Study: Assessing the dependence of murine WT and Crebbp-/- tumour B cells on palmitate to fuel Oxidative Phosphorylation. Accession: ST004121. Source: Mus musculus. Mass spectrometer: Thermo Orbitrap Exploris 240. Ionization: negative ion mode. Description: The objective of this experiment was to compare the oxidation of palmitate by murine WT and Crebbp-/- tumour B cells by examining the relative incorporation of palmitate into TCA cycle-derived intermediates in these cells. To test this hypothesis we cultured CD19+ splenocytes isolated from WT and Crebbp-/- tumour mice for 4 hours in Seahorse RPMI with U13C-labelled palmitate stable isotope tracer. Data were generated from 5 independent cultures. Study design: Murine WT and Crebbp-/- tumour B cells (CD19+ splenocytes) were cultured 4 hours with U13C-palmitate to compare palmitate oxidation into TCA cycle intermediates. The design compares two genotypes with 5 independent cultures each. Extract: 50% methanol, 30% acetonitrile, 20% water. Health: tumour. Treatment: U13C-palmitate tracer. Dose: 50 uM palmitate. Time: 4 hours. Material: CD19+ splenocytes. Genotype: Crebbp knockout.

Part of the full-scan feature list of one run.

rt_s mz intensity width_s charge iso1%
394 230.072 7.0e4 12 - -
394 194.095 4.3e4 11 - -
394 246.982 4.1e4 16 - -
395 171.832 4.4e4 9 - -
395 96.973 4.2e4 6 - -
396 96.971 2.4e5 6 - -
396 232.069 6.0e4 18 - -
396 498.991 5.1e4 20 - -
396 659.057 5.0e4 17 - -
396 500.987 4.5e4 12 - -
396 698.661 4.2e4 11 - -
396 289.070 4.1e4 7 - -
397 783.006 7.1e4 14 - -
397 199.954 6.8e4 28 - -
397 330.481 6.4e4 18 - -
397 659.997 5.8e4 9 - -
397 348.888 5.1e4 25 - -
397 464.986 4.7e4 14 - -
397 497.659 4.6e4 14 - -
397 621.999 4.0e4 11 - -
398 694.667 1.0e5 15 - -
398 839.338 8.5e4 16 - -
398 785.003 8.2e4 15 - -
398 329.483 7.3e4 19 - -
398 356.983 6.4e4 15 - -
398 517.989 6.2e4 16 - -
398 142.051 6.1e4 76 - -
398 766.003 5.6e4 15 - -
398 658.000 5.2e4 9 - -
398 641.663 5.0e4 13 - -
398 678.996 4.6e4 10 - -
398 489.491 4.4e4 13 - -
398 460.992 4.2e4 13 - -
398 731.333 4.1e4 16 - -
399 198.954 5.8e5 30 - -
399 213.077 1.7e5 26 - -
399 144.970 1.2e5 21 - -
399 695.999 1.2e5 16 - -
399 838.672 1.1e5 11 - -
399 696.664 1.0e5 15 - -
